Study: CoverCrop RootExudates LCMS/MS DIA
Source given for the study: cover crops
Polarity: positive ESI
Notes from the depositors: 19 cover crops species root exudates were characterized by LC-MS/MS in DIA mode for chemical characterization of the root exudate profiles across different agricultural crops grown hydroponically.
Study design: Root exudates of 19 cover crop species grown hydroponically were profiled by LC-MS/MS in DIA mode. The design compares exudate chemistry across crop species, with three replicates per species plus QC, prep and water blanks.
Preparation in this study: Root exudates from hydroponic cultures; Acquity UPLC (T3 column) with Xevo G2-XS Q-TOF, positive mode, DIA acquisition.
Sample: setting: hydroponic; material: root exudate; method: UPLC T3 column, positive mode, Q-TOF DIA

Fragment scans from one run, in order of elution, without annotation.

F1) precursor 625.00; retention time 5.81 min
> (149.0238 1000)
> (207.0660 807)
> (221.1286 662)
> (222.1289 827)
> (229.0479 826)
> (240.1744 244)
> (265.1084 375)
> (303.2067 972)
> (315.1784 392)
> (363.1430 292)
> (435.1266 595)
> (447.1269 319)
> (513.1376 238)
> (519.2773 275)

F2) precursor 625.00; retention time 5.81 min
> (149.0241 730)
> (207.0660 542)
> (221.1287 634)
> (222.1287 1000)
> (223.1320 219)
> (229.0484 329)
> (265.1081 300)
> (303.2073 993)
> (363.1426 289)
> (435.1268 231)
> (442.2461 254)
> (447.1270 208)
> (513.1375 258)
> (604.3352 341)

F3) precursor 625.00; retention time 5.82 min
> (149.0239 575)
> (207.0659 407)
> (221.1287 502)
> (222.1289 1000)
> (223.1325 220)
> (229.0483 277)
> (265.1079 233)
> (303.2076 793)
> (363.1428 248)
> (435.1267 207)
> (442.2465 258)
> (513.1376 333)
> (604.3348 313)
> (604.8362 179)

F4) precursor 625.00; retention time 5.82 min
> (149.0235 599)
> (207.0662 517)
> (221.1284 398)
> (222.1286 1000)
> (223.1325 207)
> (229.0483 520)
> (265.1077 289)
> (303.2076 624)
> (363.1429 189)
> (435.1271 405)
> (442.2465 267)
> (479.1539 236)
> (513.1375 447)
> (604.3351 269)

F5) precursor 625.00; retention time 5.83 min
> (112.1127 258)
> (149.0238 653)
> (207.0660 653)
> (221.1285 263)
> (222.1289 767)
> (229.0485 1000)
> (244.2067 227)
> (265.1082 339)
> (303.2075 406)
> (435.1271 789)
> (442.2464 229)
> (479.1541 341)
> (513.1379 521)
> (604.3353 166)

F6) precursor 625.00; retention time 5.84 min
> (112.1125 287)
> (149.0237 528)
> (171.0058 128)
> (207.0659 536)
> (222.1287 287)
> (229.0483 1000)
> (244.2067 172)
> (246.2434 150)
> (265.1076 247)
> (303.2073 131)
> (435.1267 778)
> (436.1295 148)
> (479.1535 254)
> (513.1375 298)

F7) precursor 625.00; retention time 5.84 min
> (112.1125 262)
> (149.0238 501)
> (171.0060 125)
> (207.0661 509)
> (222.1285 122)
> (229.0484 1000)
> (230.0513 118)
> (244.2069 133)
> (246.2435 161)
> (265.1082 218)
> (435.1269 778)
> (436.1308 156)
> (479.1535 237)
> (513.1373 195)

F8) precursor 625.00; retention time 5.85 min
> (112.1126 234)
> (149.0237 527)
> (171.0058 130)
> (207.0658 508)
> (221.0753 150)
> (229.0483 1000)
> (230.0516 113)
> (246.2434 157)
> (265.1078 236)
> (363.1420 159)
> (435.1267 773)
> (436.1305 150)
> (479.1535 254)
> (513.1374 132)

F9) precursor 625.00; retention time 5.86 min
> (112.1127 180)
> (149.0240 664)
> (171.0060 133)
> (177.0490 135)
> (207.0659 583)
> (221.0754 238)
> (229.0482 1000)
> (246.2441 130)
> (265.1081 292)
> (363.1417 279)
> (435.1271 695)
> (436.1314 134)
> (479.1537 281)
> (519.2792 123)

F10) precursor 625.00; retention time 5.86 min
> (149.0241 958)
> (150.0327 160)
> (177.0496 188)
> (207.0660 775)
> (221.0752 320)
> (229.0482 1000)
> (265.1082 412)
> (363.1419 536)
> (403.1007 214)
> (435.1273 628)
> (461.1422 144)
> (464.2594 143)
> (479.1532 384)
> (519.2794 181)

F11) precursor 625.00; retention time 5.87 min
> (121.0288 161)
> (149.0238 1000)
> (177.0494 124)
> (207.0659 677)
> (221.0752 218)
> (229.0479 645)
> (240.1753 119)
> (265.1081 439)
> (363.1416 555)
> (403.1005 341)
> (435.1264 277)
> (461.1423 172)
> (479.1529 423)
> (519.2789 203)

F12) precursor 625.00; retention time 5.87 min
> (121.0288 180)
> (149.0237 1000)
> (150.0301 113)
> (207.0659 645)
> (221.0757 109)
> (229.0480 465)
> (240.1755 137)
> (265.1084 409)
> (363.1418 579)
> (371.1680 107)
> (403.1006 473)
> (461.1427 155)
> (479.1533 429)
> (519.2783 211)

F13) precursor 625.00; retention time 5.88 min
> (121.0288 175)
> (149.0237 1000)
> (207.0661 629)
> (229.0480 436)
> (240.1750 159)
> (265.1081 349)
> (363.1416 544)
> (364.1454 96)
> (371.1678 147)
> (403.1006 607)
> (404.1048 108)
> (461.1432 136)
> (479.1535 358)
> (519.2780 200)

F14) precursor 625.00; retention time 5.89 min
> (121.0289 175)
> (149.0238 1000)
> (207.0657 638)
> (222.1282 91)
> (229.0480 465)
> (240.1755 177)
> (265.1078 296)
> (363.1418 500)
> (371.1679 130)
> (403.1002 652)
> (404.1041 128)
> (461.1432 112)
> (479.1533 292)
> (519.2775 169)

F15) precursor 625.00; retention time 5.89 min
> (121.0288 165)
> (149.0238 1000)
> (207.0658 707)
> (229.0477 489)
> (240.1748 200)
> (265.1080 274)
> (348.2533 115)
> (363.1418 511)
> (371.1676 115)
> (403.1003 771)
> (404.1039 137)
> (461.1424 117)
> (479.1532 278)
> (519.2773 149)

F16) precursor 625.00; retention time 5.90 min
> (115.0547 119)
> (121.0289 161)
> (149.0238 1000)
> (207.0659 797)
> (229.0480 603)
> (240.1753 186)
> (265.1081 280)
> (363.1424 371)
> (403.1006 903)
> (404.1046 172)
> (461.1429 114)
> (464.2596 161)
> (479.1534 272)
> (519.2787 125)

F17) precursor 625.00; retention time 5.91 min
> (105.0704 114)
> (115.0552 112)
> (121.0290 143)
> (149.0238 923)
> (171.0059 118)
> (207.0658 747)
> (229.0477 674)
> (240.1754 120)
> (265.1078 220)
> (363.1424 190)
> (403.1004 1000)
> (404.1043 183)
> (464.2596 146)
> (479.1535 232)

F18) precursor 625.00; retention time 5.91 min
> (105.0701 89)
> (115.0545 85)
> (121.0289 131)
> (149.0237 835)
> (171.0056 128)
> (207.0658 676)
> (229.0476 667)
> (265.1078 170)
> (363.1424 92)
> (403.1003 1000)
> (404.1037 183)
> (461.1430 94)
> (464.2586 104)
> (479.1537 158)

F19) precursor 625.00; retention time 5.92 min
> (121.0290 132)
> (149.0236 815)
> (150.0272 70)
> (171.0055 117)
> (207.0658 637)
> (208.0690 77)
> (229.0476 628)
> (230.0512 71)
> (265.1078 120)
> (363.1424 81)
> (403.1005 1000)
> (404.1035 187)
> (461.1426 80)
> (479.1530 92)

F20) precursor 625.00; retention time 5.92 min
> (121.0290 126)
> (149.0238 804)
> (150.0271 65)
> (171.0060 114)
> (207.0660 597)
> (208.0694 70)
> (229.0480 592)
> (230.0509 71)
> (265.1081 102)
> (363.1430 93)
> (403.1006 1000)
> (404.1042 184)
> (461.1432 72)
> (499.1217 120)

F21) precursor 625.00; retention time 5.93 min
> (121.0288 145)
> (149.0238 872)
> (171.0056 110)
> (207.0659 638)
> (208.0688 75)
> (229.0478 623)
> (265.1081 106)
> (363.1425 135)
> (377.0851 112)
> (403.1004 1000)
> (404.1040 184)
> (461.1425 74)
> (499.1217 239)
> (557.1639 71)

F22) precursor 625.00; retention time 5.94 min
> (121.0287 143)
> (149.0238 920)
> (171.0057 111)
> (179.0707 94)
> (207.0659 695)
> (229.0478 593)
> (265.1080 149)
> (363.1427 221)
> (377.0852 161)
> (403.1007 1000)
> (404.1039 170)
> (499.1218 349)
> (519.2787 99)
> (557.1635 178)

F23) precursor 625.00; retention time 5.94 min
> (121.0291 157)
> (149.0238 1000)
> (207.0661 730)
> (229.0478 592)
> (265.1082 188)
> (317.1838 129)
> (363.1428 293)
> (377.0853 156)
> (403.1009 901)
> (404.1044 173)
> (479.1533 114)
> (499.1217 322)
> (519.2780 149)
> (557.1631 372)

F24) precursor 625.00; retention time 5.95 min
> (121.0286 153)
> (149.0238 1000)
> (207.0658 736)
> (229.0478 597)
> (265.1084 187)
> (317.1836 109)
> (363.1423 332)
> (403.1006 912)
> (404.1042 164)
> (479.1537 118)
> (499.1219 157)
> (519.2780 149)
> (557.1639 530)
> (558.1672 129)

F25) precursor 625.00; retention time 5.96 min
> (121.0287 158)
> (149.0238 1000)
> (171.0064 119)
> (207.0658 720)
> (229.0478 618)
> (240.1749 112)
> (265.1082 143)
> (363.1418 235)
> (389.2512 112)
> (403.1005 994)
> (404.1034 175)
> (519.2786 106)
> (557.1636 427)
> (558.1671 107)

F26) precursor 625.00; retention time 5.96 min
> (121.0285 146)
> (149.0237 920)
> (171.0054 113)
> (207.0656 663)
> (208.0696 84)
> (229.0475 590)
> (240.1750 86)
> (254.1916 80)
> (265.1081 90)
> (363.1423 150)
> (389.2512 115)
> (403.1001 1000)
> (404.1035 172)
> (557.1635 210)

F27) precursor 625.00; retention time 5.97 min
> (121.0288 141)
> (149.0238 885)
> (171.0060 107)
> (207.0659 635)
> (208.0690 69)
> (229.0478 593)
> (240.1754 81)
> (254.1926 77)
> (265.1078 76)
> (363.1431 83)
> (389.2514 100)
> (403.1005 1000)
> (404.1039 182)
> (557.1633 80)

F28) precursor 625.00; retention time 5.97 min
> (121.0288 140)
> (149.0239 859)
> (171.0060 108)
> (184.1335 83)
> (207.0659 633)
> (229.0478 596)
> (240.1754 77)
> (389.2511 108)
> (403.1005 1000)
> (404.1040 186)
> (513.1381 85)
> (523.2909 79)
> (537.1954 87)
> (563.3043 85)

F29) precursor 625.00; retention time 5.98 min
> (121.0287 136)
> (149.0237 851)
> (171.0058 104)
> (184.1331 98)
> (207.0656 667)
> (229.0475 590)
> (265.1075 112)
> (389.2510 168)
> (403.1001 1000)
> (404.1036 178)
> (486.2717 143)
> (513.1370 115)
> (537.1940 127)
> (563.3038 112)

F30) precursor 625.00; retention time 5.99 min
> (114.0919 131)
> (121.0290 148)
> (149.0238 1000)
> (207.0659 783)
> (229.0482 654)
> (252.1750 139)
> (265.1079 212)
> (389.2515 421)
> (403.1007 982)
> (404.1041 161)
> (486.2721 306)
> (513.1384 195)
> (537.1952 289)
> (563.3041 173)

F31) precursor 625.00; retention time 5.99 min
> (114.0917 158)
> (149.0238 1000)
> (207.0658 768)
> (229.0481 487)
> (240.1757 151)
> (252.1756 232)
> (265.1074 304)
> (389.2513 714)
> (403.1002 711)
> (486.2716 382)
> (486.7732 161)
> (513.1375 274)
> (537.1949 466)
> (563.3029 243)

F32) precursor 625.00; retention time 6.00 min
> (121.0287 176)
> (149.0237 1000)
> (207.0656 743)
> (229.0486 357)
> (247.0580 222)
> (252.1751 257)
> (265.1076 400)
> (389.2511 827)
> (403.1004 379)
> (486.2709 257)
> (513.1378 297)
> (519.2769 182)
> (537.1949 546)
> (563.3038 309)

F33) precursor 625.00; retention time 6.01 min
> (121.0284 154)
> (149.0237 1000)
> (207.0657 678)
> (229.0489 281)
> (247.0584 217)
> (252.1753 184)
> (265.1078 339)
> (389.2509 703)
> (395.0744 182)
> (403.1001 210)
> (513.1376 157)
> (519.2790 149)
> (537.1946 464)
> (563.3040 326)

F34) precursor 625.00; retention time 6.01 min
> (121.0288 167)
> (149.0235 1000)
> (207.0656 649)
> (229.0487 297)
> (247.0581 200)
> (252.1747 131)
> (265.1075 287)
> (291.1569 141)
> (389.2509 635)
> (395.0737 257)
> (403.0991 142)
> (493.1692 134)
> (537.1942 362)
> (563.3032 301)

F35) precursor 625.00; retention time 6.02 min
> (121.0288 163)
> (149.0237 1000)
> (207.0658 632)
> (229.0484 336)
> (247.0582 181)
> (265.1077 252)
> (291.1572 174)
> (389.2513 665)
> (390.2545 129)
> (395.0741 360)
> (403.1004 104)
> (493.1688 211)
> (537.1945 294)
> (563.3043 240)

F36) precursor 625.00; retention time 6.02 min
> (121.0286 171)
> (149.0236 1000)
> (171.0054 97)
> (207.0657 647)
> (229.0481 391)
> (247.0588 180)
> (265.1075 242)
> (291.1574 217)
> (389.2511 703)
> (390.2538 133)
> (395.0738 409)
> (493.1682 300)
> (537.1942 258)
> (563.3032 177)

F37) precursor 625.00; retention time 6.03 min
> (121.0288 171)
> (149.0237 1000)
> (207.0657 657)
> (229.0484 430)
> (247.0581 164)
> (265.1077 247)
> (266.1744 124)
> (291.1571 247)
> (389.2512 784)
> (390.2548 147)
> (395.0740 440)
> (493.1683 438)
> (537.1949 255)
> (563.3035 135)

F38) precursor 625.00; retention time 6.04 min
> (149.0238 1000)
> (180.1750 197)
> (207.0658 662)
> (229.0491 419)
> (265.1074 325)
> (266.1727 328)
> (282.1383 261)
> (291.1570 262)
> (389.2512 976)
> (390.2546 186)
> (395.0746 363)
> (493.1684 663)
> (537.1952 308)
> (601.1896 379)

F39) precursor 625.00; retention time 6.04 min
> (149.0238 692)
> (180.1755 294)
> (207.0659 503)
> (229.0497 283)
> (265.1078 352)
> (266.1728 483)
> (282.1382 457)
> (389.2514 1000)
> (390.2544 195)
> (493.1686 770)
> (513.1376 208)
> (537.1954 317)
> (601.1896 819)
> (602.1934 240)

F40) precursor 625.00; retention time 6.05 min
> (91.0546 146)
> (149.0236 374)
> (180.1752 203)
> (207.0656 292)
> (265.1077 254)
> (266.1722 359)
> (282.1380 348)
> (389.2510 781)
> (493.1684 573)
> (513.1367 218)
> (525.3198 147)
> (537.1944 227)
> (601.1891 1000)
> (602.1931 296)

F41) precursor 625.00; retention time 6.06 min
> (149.0237 223)
> (180.1751 93)
> (207.0658 176)
> (222.1282 138)
> (265.1078 165)
> (266.1726 189)
> (282.1382 181)
> (389.2510 536)
> (390.2544 101)
> (493.1684 377)
> (513.1369 159)
> (537.1951 145)
> (601.1891 1000)
> (602.1931 296)

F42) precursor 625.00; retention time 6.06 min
> (115.0545 71)
> (149.0237 199)
> (207.0658 140)
> (222.1282 157)
> (265.1080 132)
> (266.1736 94)
> (282.1381 83)
> (389.2513 427)
> (390.2542 78)
> (493.1686 305)
> (513.1375 99)
> (537.1948 111)
> (601.1892 1000)
> (602.1935 294)

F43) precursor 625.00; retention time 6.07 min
> (105.0704 78)
> (149.0238 214)
> (207.0659 160)
> (222.1283 223)
> (265.1078 142)
> (389.2513 429)
> (390.2551 81)
> (483.1264 78)
> (493.1685 342)
> (494.1718 76)
> (508.2853 83)
> (537.1943 124)
> (601.1893 1000)
> (602.1932 293)

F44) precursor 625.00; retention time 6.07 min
> (105.0704 103)
> (149.0238 308)
> (207.0658 242)
> (222.1284 360)
> (254.1928 97)
> (265.1080 214)
> (389.2514 588)
> (390.2554 116)
> (493.1689 524)
> (494.1724 113)
> (508.2850 112)
> (537.1951 201)
> (601.1898 1000)
> (602.1940 292)

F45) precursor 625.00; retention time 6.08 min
> (114.0919 146)
> (149.0238 502)
> (207.0657 438)
> (222.1283 787)
> (223.1324 153)
> (247.0591 145)
> (265.1078 395)
> (389.2514 1000)
> (390.2553 201)
> (493.1685 947)
> (494.1722 203)
> (537.1949 379)
> (601.1898 913)
> (602.1939 260)

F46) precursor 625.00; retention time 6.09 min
> (114.0920 147)
> (149.0237 427)
> (207.0658 388)
> (207.1048 195)
> (222.1285 1000)
> (223.1318 187)
> (265.1077 330)
> (389.2517 891)
> (390.2544 164)
> (493.1688 774)
> (494.1725 177)
> (537.1956 312)
> (563.3046 140)
> (601.1896 305)

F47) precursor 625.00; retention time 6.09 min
> (114.0916 115)
> (149.0237 276)
> (207.0658 292)
> (207.1045 192)
> (222.1283 1000)
> (223.1315 185)
> (247.0591 143)
> (252.1747 102)
> (265.1079 244)
> (389.2514 570)
> (493.1686 525)
> (494.1728 115)
> (537.1954 224)
> (563.3042 126)

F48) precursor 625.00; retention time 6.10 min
> (114.0916 119)
> (149.0237 279)
> (207.0655 273)
> (207.1042 178)
> (222.1282 1000)
> (223.1316 170)
> (240.1759 91)
> (247.0585 163)
> (265.1075 219)
> (389.2513 429)
> (493.1687 440)
> (494.1717 93)
> (537.1946 203)
> (563.3045 142)

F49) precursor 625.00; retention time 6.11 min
> (114.0917 171)
> (149.0237 354)
> (207.0657 353)
> (207.1046 177)
> (222.1284 1000)
> (223.1314 171)
> (240.1754 126)
> (247.0583 186)
> (265.1073 249)
> (389.2512 378)
> (416.3161 208)
> (441.2101 154)
> (493.1688 453)
> (537.1934 212)

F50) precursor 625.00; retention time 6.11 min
> (114.0919 251)
> (149.0239 570)
> (207.0659 597)
> (222.1286 1000)
> (240.1752 276)
> (265.1076 374)
> (389.2512 444)
> (416.3159 607)
> (441.2094 246)
> (444.1635 250)
> (493.1688 560)
> (537.1957 380)
> (607.3307 295)
> (619.4415 215)

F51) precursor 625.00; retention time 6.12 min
> (114.0917 344)
> (149.0235 662)
> (207.0656 746)
> (222.1279 692)
> (240.1749 375)
> (265.1075 459)
> (389.2507 390)
> (416.3166 1000)
> (444.1640 306)
> (493.1685 543)
> (537.1937 412)
> (563.3038 275)
> (607.3297 671)
> (619.4402 318)

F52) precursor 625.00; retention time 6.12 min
> (114.0918 332)
> (149.0237 591)
> (207.0658 667)
> (222.1283 356)
> (240.1748 359)
> (252.1754 280)
> (265.1078 405)
> (416.3168 894)
> (493.1696 405)
> (530.2982 291)
> (537.1952 359)
> (563.3036 355)
> (607.3307 1000)
> (608.3329 285)

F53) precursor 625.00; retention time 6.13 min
> (114.0917 318)
> (149.0238 444)
> (207.0660 566)
> (240.1744 344)
> (252.1751 257)
> (265.1078 334)
> (387.2357 279)
> (416.3166 406)
> (493.1685 290)
> (530.2984 512)
> (537.1953 289)
> (563.3047 469)
> (607.3305 1000)
> (608.3339 265)

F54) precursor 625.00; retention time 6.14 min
> (114.0921 423)
> (149.0239 509)
> (207.0660 692)
> (240.1740 423)
> (252.1751 310)
> (265.1078 404)
> (304.0972 551)
> (387.2345 368)
> (493.1691 325)
> (530.2979 673)
> (530.7995 363)
> (537.1957 372)
> (563.3044 576)
> (607.3301 1000)

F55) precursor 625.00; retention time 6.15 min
> (114.0917 458)
> (149.0237 571)
> (201.0473 372)
> (207.0656 721)
> (234.1284 526)
> (240.1743 531)
> (265.1080 481)
> (279.0944 375)
> (304.0975 905)
> (387.2351 429)
> (530.2982 590)
> (537.1948 364)
> (563.3042 504)
> (607.3308 1000)

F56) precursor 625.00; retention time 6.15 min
> (84.9603 376)
> (114.0918 449)
> (149.0245 529)
> (207.0661 720)
> (234.1291 532)
> (240.1752 454)
> (265.1081 454)
> (279.0951 347)
> (304.0978 743)
> (387.2354 393)
> (530.2976 316)
> (537.1957 332)
> (563.3056 356)
> (607.3307 1000)

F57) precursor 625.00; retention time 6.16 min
> (84.9601 350)
> (105.0702 324)
> (114.0919 460)
> (149.0239 624)
> (207.0662 673)
> (234.1279 403)
> (240.1746 396)
> (265.1085 533)
> (279.0944 316)
> (304.0979 432)
> (367.1161 396)
> (387.2361 417)
> (607.3306 1000)
> (619.4407 348)

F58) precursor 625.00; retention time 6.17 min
> (84.9602 332)
> (105.0703 441)
> (114.0922 452)
> (115.0547 354)
> (149.0242 786)
> (201.0476 320)
> (207.0660 746)
> (265.1079 647)
> (367.1164 880)
> (387.2357 410)
> (433.2770 332)
> (461.1424 1000)
> (607.3309 945)
> (619.4400 445)

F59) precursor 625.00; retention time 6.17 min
> (77.0390 175)
> (105.0705 224)
> (114.0920 192)
> (115.0549 176)
> (149.0240 453)
> (207.0659 410)
> (247.0584 212)
> (265.1080 374)
> (367.1165 705)
> (433.2777 167)
> (461.1430 1000)
> (462.1471 219)
> (607.3302 351)
> (619.4417 211)

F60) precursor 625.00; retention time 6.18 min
> (77.0393 102)
> (105.0703 129)
> (114.0916 114)
> (115.0547 105)
> (149.0239 314)
> (207.0657 248)
> (215.0914 117)
> (247.0584 206)
> (265.1078 285)
> (367.1155 486)
> (368.1198 98)
> (461.1426 1000)
> (462.1463 211)
> (607.3298 215)

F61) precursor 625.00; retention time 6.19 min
> (105.0705 64)
> (114.0916 73)
> (149.0238 224)
> (207.0660 195)
> (215.0927 115)
> (247.0583 178)
> (265.1081 248)
> (281.1151 64)
> (329.1371 68)
> (367.1160 287)
> (375.1433 71)
> (461.1425 1000)
> (462.1461 214)
> (607.3304 135)

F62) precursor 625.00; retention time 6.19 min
> (114.0921 52)
> (149.0238 164)
> (207.0661 154)
> (215.0922 103)
> (247.0584 164)
> (265.1081 233)
> (281.1156 81)
> (329.1366 128)
> (367.1159 138)
> (375.1419 54)
> (461.1425 1000)
> (462.1463 217)
> (463.1500 53)
> (607.3312 89)

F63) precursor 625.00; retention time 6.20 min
> (91.0548 54)
> (149.0237 147)
> (207.0658 147)
> (215.0919 109)
> (237.0744 48)
> (247.0583 164)
> (265.1081 246)
> (281.1157 85)
> (329.1371 201)
> (367.1161 62)
> (461.1426 1000)
> (462.1460 215)
> (463.1506 53)
> (607.3300 52)

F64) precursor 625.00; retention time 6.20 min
> (91.0547 59)
> (149.0238 136)
> (207.0658 140)
> (215.0921 112)
> (247.0584 162)
> (265.1079 242)
> (281.1157 79)
> (329.1368 290)
> (330.1393 53)
> (437.2174 48)
> (461.1423 1000)
> (462.1456 214)
> (463.1500 50)
> (527.1536 54)

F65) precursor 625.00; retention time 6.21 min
> (91.0547 57)
> (149.0239 128)
> (207.0656 127)
> (215.0921 113)
> (247.0583 167)
> (265.1078 223)
> (281.1159 51)
> (329.1367 352)
> (330.1401 61)
> (437.2170 110)
> (461.1426 1000)
> (462.1461 218)
> (463.1506 50)
> (527.1538 49)

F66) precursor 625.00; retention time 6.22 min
> (91.0547 49)
> (149.0236 125)
> (157.0501 48)
> (207.0658 128)
> (215.0918 120)
> (237.0745 48)
> (247.0583 172)
> (265.1078 207)
> (329.1367 341)
> (330.1405 61)
> (437.2166 171)
> (461.1424 1000)
> (462.1460 223)
> (463.1495 48)

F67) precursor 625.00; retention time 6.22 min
> (149.0236 119)
> (157.0503 48)
> (207.0659 117)
> (215.0920 122)
> (237.0743 47)
> (247.0583 165)
> (265.1076 174)
> (329.1364 307)
> (330.1402 56)
> (437.2164 197)
> (438.2198 48)
> (461.1422 1000)
> (462.1456 220)
> (463.1482 44)

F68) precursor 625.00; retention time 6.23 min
> (149.0236 124)
> (157.0504 50)
> (207.0658 117)
> (215.0919 129)
> (237.0746 53)
> (247.0583 168)
> (265.1080 162)
> (329.1367 250)
> (330.1404 43)
> (375.1423 41)
> (437.2166 180)
> (438.2193 41)
> (461.1426 1000)
> (462.1459 229)

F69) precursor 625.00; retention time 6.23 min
> (149.0237 126)
> (157.0500 51)
> (207.0662 123)
> (215.0919 134)
> (237.0746 58)
> (238.1591 72)
> (247.0584 170)
> (265.1077 151)
> (329.1367 167)
> (375.1411 39)
> (437.2166 118)
> (461.1424 1000)
> (462.1459 232)
> (463.1485 43)

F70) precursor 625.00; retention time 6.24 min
> (149.0237 129)
> (157.0499 51)
> (207.0656 119)
> (215.0918 139)
> (237.0738 56)
> (238.1596 121)
> (247.0584 174)
> (265.1077 148)
> (329.1365 78)
> (437.2167 58)
> (461.1425 1000)
> (461.3593 39)
> (462.1458 237)
> (463.1493 43)

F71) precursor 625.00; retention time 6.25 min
> (149.0237 130)
> (157.0505 58)
> (207.0659 131)
> (215.0919 140)
> (222.1284 57)
> (237.0741 54)
> (238.1597 154)
> (247.0584 179)
> (265.1079 160)
> (461.1427 1000)
> (461.3596 41)
> (462.1459 241)
> (463.1496 49)
> (607.3303 44)

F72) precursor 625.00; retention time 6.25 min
> (149.0240 130)
> (157.0501 52)
> (207.0661 137)
> (215.0920 139)
> (222.1289 91)
> (237.0737 52)
> (238.1597 139)
> (247.0586 177)
> (265.1081 181)
> (461.1430 1000)
> (461.3599 40)
> (462.1462 239)
> (463.1501 52)
> (607.3303 57)

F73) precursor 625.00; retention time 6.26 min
> (149.0236 128)
> (157.0502 51)
> (207.0658 149)
> (215.0919 133)
> (222.1286 135)
> (237.0741 50)
> (238.1594 102)
> (247.0584 170)
> (265.1078 188)
> (403.1007 41)
> (461.1427 1000)
> (462.1458 234)
> (463.1501 51)
> (607.3301 62)

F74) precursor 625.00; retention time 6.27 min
> (149.0236 129)
> (157.0502 52)
> (207.0658 156)
> (215.0920 129)
> (222.1289 160)
> (237.0741 50)
> (238.1595 80)
> (247.0586 161)
> (265.1078 187)
> (437.2169 70)
> (461.1429 1000)
> (462.1462 233)
> (463.1505 52)
> (607.3304 57)

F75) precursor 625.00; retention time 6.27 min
> (149.0237 134)
> (152.1073 73)
> (157.0502 49)
> (207.0658 173)
> (215.0914 128)
> (222.1288 162)
> (237.0739 46)
> (238.1594 85)
> (247.0582 152)
> (255.0843 46)
> (265.1075 178)
> (437.2169 157)
> (461.1424 1000)
> (462.1458 221)

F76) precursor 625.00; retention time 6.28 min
> (149.0239 145)
> (152.1075 96)
> (207.0658 187)
> (215.0916 130)
> (222.1289 151)
> (238.1593 103)
> (247.0584 151)
> (255.0845 48)
> (265.1080 166)
> (281.1156 59)
> (437.2169 298)
> (438.2198 70)
> (461.1425 1000)
> (462.1464 209)

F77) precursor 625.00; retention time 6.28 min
> (149.0237 172)
> (152.1074 89)
> (207.0659 213)
> (215.0919 128)
> (222.1288 128)
> (238.1591 116)
> (247.0584 150)
> (255.0849 61)
> (265.1083 158)
> (281.1156 116)
> (437.2167 386)
> (438.2203 93)
> (461.1425 1000)
> (462.1460 207)

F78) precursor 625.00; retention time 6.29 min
> (149.0236 240)
> (207.0656 253)
> (215.0919 132)
> (222.1282 120)
> (238.1585 98)
> (247.0583 169)
> (265.1081 172)
> (281.1154 153)
> (305.1000 98)
> (437.2163 374)
> (438.2193 90)
> (453.1161 136)
> (461.1420 1000)
> (462.1458 212)

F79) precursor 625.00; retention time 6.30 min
> (149.0236 362)
> (207.0659 325)
> (215.0920 127)
> (222.1281 132)
> (238.1585 79)
> (247.0581 212)
> (255.0842 68)
> (265.1079 214)
> (281.1153 140)
> (305.1005 204)
> (437.2167 256)
> (453.1162 304)
> (461.1423 1000)
> (462.1460 208)

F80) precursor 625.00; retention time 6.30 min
> (149.0238 583)
> (207.0659 467)
> (215.0921 125)
> (222.1283 190)
> (247.0585 282)
> (265.1076 327)
> (268.2068 112)
> (281.1153 125)
> (305.1002 413)
> (437.2171 151)
> (453.1162 680)
> (454.1199 153)
> (461.1426 1000)
> (462.1461 213)

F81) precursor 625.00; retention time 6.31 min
> (149.0238 793)
> (207.0656 568)
> (215.0919 110)
> (222.1282 229)
> (247.0582 337)
> (261.1101 109)
> (265.1078 434)
> (268.2075 164)
> (305.1003 605)
> (418.3321 107)
> (453.1159 1000)
> (454.1201 228)
> (461.1423 865)
> (462.1463 178)

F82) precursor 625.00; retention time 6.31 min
> (149.0238 739)
> (207.0657 545)
> (222.1282 197)
> (247.0584 303)
> (265.1079 454)
> (268.2077 138)
> (305.1003 612)
> (361.2858 129)
> (418.3320 238)
> (453.1161 1000)
> (454.1196 224)
> (461.1425 688)
> (462.1458 144)
> (607.3301 98)

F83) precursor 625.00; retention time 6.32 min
> (149.0238 802)
> (207.0661 610)
> (222.1283 175)
> (247.0585 338)
> (258.2224 163)
> (265.1079 566)
> (305.1001 608)
> (361.2856 148)
> (418.3324 393)
> (453.1162 1000)
> (454.1198 221)
> (461.1429 824)
> (462.1465 163)
> (607.3303 144)

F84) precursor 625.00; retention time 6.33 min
> (149.0239 804)
> (207.0660 694)
> (247.0585 332)
> (258.2220 217)
> (265.1083 672)
> (305.1008 526)
> (416.3165 288)
> (418.3318 386)
> (453.1170 788)
> (454.1215 169)
> (461.1426 1000)
> (462.1474 215)
> (493.1691 467)
> (607.3307 183)

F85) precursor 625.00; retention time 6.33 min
> (149.0238 778)
> (207.0660 706)
> (247.0585 285)
> (265.1078 729)
> (305.1005 342)
> (416.3165 394)
> (418.3315 208)
> (439.2318 226)
> (453.1164 578)
> (461.1427 1000)
> (462.1462 210)
> (493.1692 957)
> (494.1720 207)
> (557.2943 253)

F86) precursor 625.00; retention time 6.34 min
> (121.0285 197)
> (149.0240 859)
> (207.0659 622)
> (247.0586 205)
> (265.1079 590)
> (305.1007 287)
> (395.0742 143)
> (416.3165 248)
> (439.2325 346)
> (453.1169 453)
> (461.1427 548)
> (493.1690 1000)
> (494.1724 221)
> (557.2941 150)

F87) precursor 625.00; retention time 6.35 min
> (121.0289 283)
> (149.0239 1000)
> (207.0660 548)
> (229.0530 98)
> (247.0584 138)
> (265.1079 428)
> (305.1004 221)
> (395.0742 489)
> (416.3167 101)
> (439.2324 391)
> (453.1163 388)
> (461.1426 221)
> (493.1687 783)
> (494.1723 170)

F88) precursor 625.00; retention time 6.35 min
> (121.0289 314)
> (149.0239 1000)
> (207.0660 490)
> (247.0586 94)
> (265.1078 310)
> (305.1003 166)
> (395.0743 792)
> (396.0780 158)
> (439.2324 363)
> (440.2355 85)
> (453.1164 279)
> (461.1434 94)
> (493.1689 567)
> (494.1728 124)

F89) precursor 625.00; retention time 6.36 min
> (121.0289 329)
> (149.0239 947)
> (150.0274 86)
> (207.0660 436)
> (229.0513 72)
> (265.1080 248)
> (305.1004 117)
> (395.0742 1000)
> (396.0780 194)
> (411.0400 68)
> (439.2325 267)
> (453.1163 180)
> (493.1687 443)
> (494.1726 97)

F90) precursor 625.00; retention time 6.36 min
> (121.0289 306)
> (149.0239 858)
> (150.0273 74)
> (151.0326 94)
> (207.0660 368)
> (265.1079 206)
> (305.1006 73)
> (395.0744 1000)
> (396.0779 191)
> (411.0398 64)
> (439.2323 158)
> (453.1165 116)
> (493.1690 360)
> (494.1725 78)

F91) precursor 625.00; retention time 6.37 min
> (121.0289 303)
> (149.0239 886)
> (150.0273 75)
> (151.0329 174)
> (207.0661 372)
> (222.1286 73)
> (265.1080 199)
> (395.0744 1000)
> (396.0779 192)
> (411.0403 72)
> (439.2324 94)
> (453.1163 91)
> (493.1688 323)
> (494.1722 72)
